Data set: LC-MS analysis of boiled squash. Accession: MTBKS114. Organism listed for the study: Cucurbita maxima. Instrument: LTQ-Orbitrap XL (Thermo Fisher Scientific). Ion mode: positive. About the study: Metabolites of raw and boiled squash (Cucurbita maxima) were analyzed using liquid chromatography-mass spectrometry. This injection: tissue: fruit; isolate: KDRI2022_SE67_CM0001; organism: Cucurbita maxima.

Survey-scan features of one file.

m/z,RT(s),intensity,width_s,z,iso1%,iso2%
548.725,326,6.3e4,6,-,-,-
231.988,328,5.9e5,17,-,-,-
227.116,328,5.9e5,9,-,-,-
315.950,328,4.7e5,9,-,-,-
145.145,328,2.7e5,4,-,-,-
355.955,328,2.0e5,9,-,-,-
653.793,328,1.9e5,10,-,-,-
311.077,328,1.7e5,7,-,-,-
523.877,328,1.4e5,7,-,-,-
439.916,328,1.3e5,10,-,-,-
691.801,328,1.3e5,6,-,-,-
485.871,328,1.0e5,6,-,-,-
607.839,328,9.9e4,6,-,-,-
775.762,328,9.7e4,6,-,-,-
233.987,328,9.3e4,10,-,-,-
756.797,329,4.9e5,6,-,-,-
838.761,329,4.6e5,4,-,-,-
271.993,329,2.7e5,10,-,-,-
213.100,329,2.3e5,6,-,-,-
458.866,329,2.2e5,6,-,-,-
374.905,329,2.0e5,9,-,-,-
501.979,329,1.5e5,6,-,-,-
420.910,329,1.4e5,7,-,-,-
234.037,329,1.3e5,9,-,-,-
168.042,329,9.1e4,10,-,-,-
410.985,329,8.2e4,9,-,-,-
190.157,329,6.4e4,6,-,-,-
275.134,329,6.4e4,19,-,-,-
683.216,331,5.6e5,9,-,-,-
225.207,331,3.1e5,4,-,-,-
172.037,331,3.0e5,7,-,-,-
767.179,331,2.9e5,6,-,-,-
389.184,331,2.7e5,4,-,-,-
124.096,331,2.4e5,4,-,-,-
182.165,331,2.2e5,4,-,-,-
647.216,331,2.1e5,4,-,-,-
1141.658,331,2.0e5,27,-,-,-
851.141,331,1.7e5,7,-,-,-
418.018,331,1.7e5,7,-,-,-
299.034,331,1.6e5,6,-,-,-
287.162,331,1.4e5,23,-,-,-
116.071,331,7.5e4,6,-,-,-
130.086,331,7.0e4,9,-,-,-
198.949,331,6.6e4,15,-,-,-
189.052,331,6.3e4,6,-,-,-
473.104,332,5.2e5,7,1,14,-
342.106,332,4.8e5,6,-,-,-
478.262,332,4.8e5,6,-,-,-
511.060,332,3.1e5,6,-,-,-
380.062,332,2.6e5,9,-,-,-
518.172,332,9.5e4,6,-,-,-
435.149,334,3.2e5,7,-,-,-
311.052,334,3.0e5,6,-,-,-
174.887,334,2.4e5,5,-,-,-
160.084,334,2.0e5,5,-,-,-
143.574,334,1.5e5,6,-,-,-
338.947,334,1.3e5,6,-,-,-
158.003,334,1.2e5,12,-,-,-
169.097,334,8.2e4,7,-,-,-
465.159,334,8.2e4,6,-,-,-
329.003,335,4.4e5,7,-,-,-
679.065,335,3.1e5,6,-,-,-
679.288,335,2.8e5,6,-,-,-
286.140,335,2.1e5,6,-,-,-
198.124,335,1.6e5,6,-,-,-
118.086,335,1.4e5,6,-,-,-
359.014,335,8.6e4,7,-,-,-
741.174,335,7.2e4,6,-,-,-
829.283,335,7.1e4,6,-,-,-
179.982,335,6.8e4,4,-,-,-
159.076,335,6.2e4,6,-,-,-
265.113,337,5.8e5,12,-,-,-
517.012,337,4.4e5,6,-,-,-
522.203,337,3.5e5,6,1,20,-
142.026,337,1.7e5,9,-,-,-
237.109,337,1.2e5,6,-,-,-
103.087,337,1.0e5,4,-,-,-
605.018,337,9.8e4,7,-,-,-
373.030,337,9.6e4,9,-,-,-
235.186,337,8.6e4,21,-,-,-
803.162,337,8.1e4,6,-,-,-
559.023,337,7.9e4,12,-,-,-
235.174,337,7.8e4,15,-,-,-
273.037,337,7.4e4,9,-,-,-
846.309,337,6.2e4,6,-,-,-
641.109,338,5.1e5,7,1,22,-
418.155,338,3.7e5,7,-,-,-
243.026,338,3.2e5,10,-,-,-
432.171,338,2.8e5,6,-,-,-
550.234,338,2.7e5,7,-,-,-
268.103,338,1.9e5,19,-,-,-
484.142,338,1.5e5,7,-,-,-
1006.347,338,1.4e5,6,1,36,-
365.105,338,1.2e5,7,-,-,-
580.208,338,1.2e5,4,-,-,-
927.259,338,1.1e5,7,1,29,-
294.264,338,1.1e5,23,-,-,-
1146.755,338,1.0e5,12,1,68,-
468.111,338,9.9e4,12,-,-,-
247.184,338,7.6e4,18,-,-,-
252.217,338,7.1e4,21,-,-,-
436.342,338,7.1e4,10,-,-,-
671.121,338,7.1e4,6,-,-,-
178.064,338,6.9e4,9,-,-,-
366.079,340,5.8e5,7,1,7,-
171.017,340,3.9e5,10,-,-,-
140.011,340,3.1e5,9,-,-,-
685.240,340,2.9e5,7,1,23,-
261.037,340,2.8e5,12,-,-,-
219.026,340,2.6e5,10,-,-,-
783.217,340,2.4e5,7,1,31,-
163.060,340,1.8e5,10,-,-,-
178.074,340,1.8e5,7,-,-,-
160.060,340,1.3e5,7,-,-,-
934.325,340,1.2e5,7,-,-,-
306.095,340,1.2e5,17,-,-,-
479.056,340,8.6e4,6,-,-,-
708.196,340,7.4e4,6,-,-,-
396.090,340,6.6e4,10,-,-,-
335.074,340,6.5e4,10,-,-,-
702.266,340,6.0e4,6,-,-,-
134.058,341,4.4e5,4,-,-,-
844.293,341,2.2e5,10,1,27,-
326.011,341,1.8e5,9,-,-,-
961.336,341,1.8e5,7,-,-,-
467.127,341,1.5e5,7,-,-,-
513.133,341,1.1e5,7,-,-,-
735.207,341,7.2e4,10,-,-,-
699.116,341,6.8e4,12,-,-,-
782.256,341,6.6e4,10,1,40,-
136.060,343,5.7e5,7,-,-,-
772.272,343,3.5e5,7,1,25,-
765.206,343,3.2e5,10,1,28,-
423.101,343,2.6e5,9,-,-,-
328.008,343,1.6e5,9,-,-,-
164.055,343,1.4e5,9,-,-,-
277.139,343,1.3e5,7,-,-,-
684.256,343,1.2e5,7,-,-,-
453.111,343,9.7e4,7,-,-,-
651.209,343,9.2e4,7,-,-,-
313.124,343,8.1e4,6,-,-,-
385.092,343,7.4e4,7,-,-,-
247.129,344,3.0e5,8,-,-,-
216.063,344,2.0e5,9,-,-,-
712.287,344,1.8e5,11,1,33,-
649.219,344,1.4e5,9,-,-,-
667.229,344,1.4e5,13,1,29,-
818.278,344,1.1e5,8,-,-,-
424.085,345,2.6e5,9,-,-,-
266.098,345,2.6e5,6,-,-,-
252.144,345,1.8e5,6,-,-,-
652.193,345,1.4e5,8,-,-,-
962.320,345,1.0e5,21,-,-,-
190.132,345,1.0e5,6,-,-,-
446.150,345,8.2e4,14,-,-,-
430.192,345,6.7e4,15,-,-,-
267.082,347,5.2e5,8,-,-,-
147.080,347,4.0e5,15,-,-,-
556.127,347,1.2e5,9,-,-,-
306.058,347,1.1e5,11,-,-,-
454.096,347,1.1e5,11,-,-,-
147.066,347,1.0e5,9,-,-,-
898.243,347,9.5e4,9,-,-,-
147.056,347,8.9e4,6,-,-,-
364.064,347,7.0e4,9,-,-,-
134.050,349,3.9e5,9,-,-,-
134.053,349,2.0e5,8,-,-,-
101.071,349,1.9e5,9,-,-,-
134.037,349,1.8e5,8,-,-,-
134.034,349,1.2e5,8,-,-,-
435.101,349,1.1e5,8,-,-,-
407.106,350,4.4e5,8,-,-,-
185.032,350,3.1e5,8,-,-,-
134.051,350,2.1e5,12,-,-,-
736.191,350,1.6e5,12,1,18,-
700.100,350,1.6e5,11,-,-,-
713.131,350,1.5e5,6,-,-,-
291.130,350,1.4e5,8,-,-,-
448.132,350,8.4e4,6,-,-,-
102.055,352,5.2e5,5,-,-,-
816.298,352,3.0e5,8,1,27,-
404.140,352,2.9e5,8,-,-,-
393.127,352,2.1e5,8,-,-,-
296.145,352,1.9e5,6,-,-,-
410.106,352,1.8e5,8,-,-,-
110.027,352,7.9e4,6,-,-,-
295.113,353,5.9e5,10,1,10,-
380.095,353,3.5e5,8,-,-,-
594.224,353,3.3e5,7,1,21,-
550.234,353,2.6e5,9,1,28,-
396.126,353,2.2e5,6,-,-,-
1124.373,353,1.6e5,7,1,40,-
273.119,353,1.5e5,8,-,-,-
786.288,353,1.4e5,7,-,-,-
327.140,353,1.1e5,6,-,-,-
1142.384,353,1.0e5,4,-,-,-
248.088,353,7.2e4,17,-,-,-
150.079,355,3.0e5,9,1,15,65
603.153,355,2.8e5,7,1,17,-
270.118,355,2.8e5,7,-,-,-
432.171,355,2.6e5,14,-,-,-
350.121,355,2.5e5,4,-,-,-
253.092,355,1.6e5,12,-,-,-
390.160,355,1.3e5,6,-,-,-
366.116,355,1.2e5,6,-,-,-
285.013,355,1.2e5,7,-,-,-
756.277,355,1.2e5,15,-,-,-
177.123,355,1.1e5,7,-,-,-
374.129,355,1.1e5,7,-,-,-
206.102,355,1.0e5,12,-,-,-
175.108,355,1.0e5,6,-,-,-
478.176,355,9.4e4,6,-,-,-
330.140,355,9.2e4,9,-,-,-
309.058,355,8.1e4,9,-,-,-
150.071,355,7.2e4,7,-,-,-
1047.303,355,6.3e4,6,-,-,-
394.111,356,4.4e5,7,-,-,-
284.134,356,4.1e5,6,-,-,-
814.283,356,2.5e5,7,1,29,-
296.097,356,2.1e5,9,-,-,-
408.090,356,1.4e5,6,-,-,-
339.115,356,1.2e5,7,-,-,-
885.249,356,8.0e4,6,-,-,-
105.068,356,7.0e4,7,-,-,-
370.145,358,2.7e5,6,-,-,-
191.066,358,1.5e5,12,-,-,-
143.082,358,1.3e5,6,-,-,-
132.102,358,1.1e5,12,-,-,-
449.117,358,9.0e4,6,-,-,-
357.250,358,8.7e4,8,-,-,-
326.011,358,8.5e4,11,-,-,-
399.090,358,6.7e4,6,-,-,-
223.092,359,4.9e5,11,1,7,-
312.129,359,3.4e5,11,-,-,-
221.113,359,2.3e5,12,-,-,-
976.336,359,2.2e5,9,1,38,-
179.128,361,4.3e5,14,2,16,-
685.240,361,3.5e5,8,1,24,-
116.071,361,1.7e5,6,-,-,-
867.238,361,9.4e4,25,1,32,-
176.103,362,3.9e5,8,-,-,-
361.134,362,2.7e5,11,-,-,-
540.612,362,1.4e5,29,-,-,-
118.086,362,1.1e5,6,-,-,-
302.063,362,1.0e5,11,-,-,-
213.097,362,6.8e4,10,-,-,-
284.053,362,6.0e4,11,-,-,-
180.087,364,4.9e5,6,-,-,-
262.103,364,3.4e5,13,-,-,-
165.076,364,3.2e5,8,-,-,-
239.069,364,1.8e5,8,-,-,-
147.065,364,1.7e5,9,-,-,-
240.108,364,1.1e5,13,-,-,-
847.311,364,8.3e4,9,-,-,-
159.076,364,8.1e4,9,-,-,-
380.107,364,7.9e4,18,-,-,-
173.092,364,7.7e4,8,-,-,-
345.139,364,7.5e4,9,-,-,-
162.112,366,2.9e5,8,-,-,-
187.060,366,1.7e5,8,-,-,-
179.055,366,1.3e5,13,-,-,-
129.055,366,7.9e4,11,-,-,-
169.050,366,6.8e4,8,-,-,-
133.050,366,6.5e4,19,-,-,-
417.160,367,2.5e5,8,-,-,-
255.107,367,1.4e5,8,-,-,-
205.071,367,1.2e5,18,-,-,-
109.028,367,1.2e5,16,-,-,-
152.584,367,1.2e5,6,-,-,-
219.170,367,1.1e5,8,-,-,-
258.118,367,1.1e5,10,-,-,-
385.134,367,1.0e5,10,-,-,-
164.092,367,9.3e4,13,-,-,-
434.187,367,8.8e4,8,-,-,-
355.123,367,6.9e4,22,-,-,-
160.060,367,6.2e4,10,-,-,-
455.116,367,5.9e4,8,-,-,-
282.118,369,2.3e5,12,1,10,-
472.166,369,2.1e5,8,-,-,-
325.099,369,1.9e5,13,1,14,-
423.090,369,1.3e5,18,-,-,-
279.119,369,1.2e5,10,-,-,-
458.150,369,1.1e5,10,-,-,-
325.074,369,9.0e4,8,-,-,-
235.092,369,7.9e4,14,-,-,-
176.078,369,7.9e4,8,-,-,-
145.047,369,7.8e4,13,-,-,-
325.150,369,7.4e4,13,-,-,-
384.150,370,4.9e5,13,1,15,-
363.069,370,4.5e5,11,1,11,-
666.245,370,2.7e5,11,1,28,-
247.081,370,2.6e5,9,-,-,-
525.121,370,2.5e5,11,1,17,-
325.093,370,2.2e5,14,-,-,-
326.122,370,1.5e5,11,-,-,-
229.071,370,1.3e5,11,-,-,-
187.037,370,1.1e5,11,-,-,-
828.298,370,8.9e4,8,-,-,-
687.175,370,7.9e4,9,-,-,-
1170.415,370,7.6e4,9,-,-,-
360.158,370,7.0e4,8,-,-,-
168.066,370,7.0e4,19,-,-,-
306.118,370,6.0e4,7,-,-,-
811.272,372,2.6e5,11,1,28,-
112.051,372,2.1e5,7,-,-,-
241.071,372,2.0e5,11,-,-,-
193.050,372,2.0e5,9,-,-,-
1008.362,372,1.4e5,13,-,-,-
217.071,372,1.1e5,9,-,-,-
199.060,372,1.1e5,13,-,-,-
235.060,372,1.1e5,11,-,-,-
211.060,372,1.0e5,11,-,-,-
973.325,372,9.3e4,9,1,45,-
829.282,374,4.5e5,11,1,34,-
1009.346,374,3.6e5,8,1,33,12
991.335,374,2.6e5,8,1,33,-
712.287,374,2.5e5,13,1,33,-
846.309,374,2.5e5,22,-,-,-
143.082,374,2.2e5,10,-,-,-
278.135,374,2.1e5,8,-,-,-
289.085,374,1.4e5,13,-,-,-
1171.398,374,1.2e5,9,1,45,-
1333.451,374,7.1e4,8,-,-,-
192.087,375,4.1e5,9,-,-,-
325.105,375,4.0e5,6,1,25,-
325.132,375,2.6e5,13,-,-,-
221.025,375,1.5e5,28,-,-,-
1110.418,375,1.3e5,6,1,51,-
325.140,375,1.0e5,10,-,-,-
451.145,375,9.2e4,11,-,-,-
113.023,375,8.7e4,12,-,-,-
1029.393,375,8.7e4,4,2,112,-
115.039,375,8.3e4,30,-,-,-
867.339,375,7.5e4,12,2,70,-
157.050,375,7.4e4,19,-,-,-
1026.373,377,5.9e5,14,1,36,11
705.185,377,4.8e5,13,1,26,-
204.147,377,4.0e5,7,-,-,-
777.306,377,2.6e5,6,2,55,-
847.293,377,2.6e5,12,1,36,-
221.065,377,2.3e5,15,-,-,-
948.365,377,2.2e5,8,2,88,-
939.359,377,2.1e5,6,-,-,-
1188.426,377,1.5e5,15,1,65,-
1350.479,377,1.3e5,11,1,39,-
786.312,377,1.3e5,6,2,73,-
1119.424,377,1.1e5,6,2,98,-
134.056,377,9.8e4,6,-,-,-
1047.302,377,9.6e4,15,1,57,-
615.253,377,9.3e4,6,-,-,-
302.059,377,7.3e4,7,-,-,-
265.139,377,6.3e4,7,-,-,-
696.280,377,6.1e4,6,-,-,-
298.062,378,3.6e5,11,2,24,-
203.146,378,3.0e5,7,-,-,-
290.076,378,2.9e5,11,-,-,-
217.118,378,2.7e5,7,-,-,-
203.154,378,2.6e5,9,-,-,-
565.156,378,2.5e5,11,1,20,-
229.129,378,2.2e5,11,-,-,-
228.108,378,2.1e5,12,-,-,-
244.093,378,1.8e5,7,-,-,-
405.098,378,1.6e5,12,-,-,-
256.103,378,1.5e5,9,-,-,-
282.087,378,1.3e5,12,-,-,-
258.118,378,1.2e5,10,-,-,-
159.051,378,1.0e5,7,-,-,-
388.094,378,1.0e5,26,-,-,-
203.142,378,8.6e4,9,-,-,-
577.245,378,8.2e4,12,-,-,-
316.124,378,7.6e4,11,-,-,-
208.030,378,7.0e4,12,-,-,-
249.037,378,6.8e4,10,-,-,-
825.274,378,6.6e4,7,-,-,-
106.086,378,6.5e4,11,-,-,-
123.065,380,2.1e5,10,-,-,-
247.140,380,1.5e5,7,-,-,-
540.947,380,1.1e5,27,-,-,-
178.017,380,1.1e5,9,-,-,-
280.103,380,9.1e4,12,-,-,-
819.297,380,8.7e4,9,-,-,-
414.045,380,7.2e4,9,-,-,-
105.055,380,7.1e4,10,-,-,-
519.178,380,6.2e4,10,-,-,-
430.192,381,4.3e5,7,1,16,-
353.084,381,3.3e5,7,-,-,-
182.048,381,2.4e5,6,-,-,-
379.088,381,1.6e5,9,-,-,-
330.139,381,1.4e5,9,-,-,-
285.118,381,1.3e5,7,-,-,-
639.234,381,1.2e5,9,-,-,-
295.102,381,1.1e5,11,-,-,-
186.076,381,1.0e5,20,-,-,-
371.102,381,9.9e4,9,-,-,-
460.115,381,9.0e4,9,-,-,-
147.113,381,8.5e4,6,-,-,-
447.171,381,8.3e4,6,-,-,-
448.166,381,7.2e4,9,-,-,-
360.186,383,3.2e5,7,-,-,-
657.245,383,2.2e5,9,1,17,-
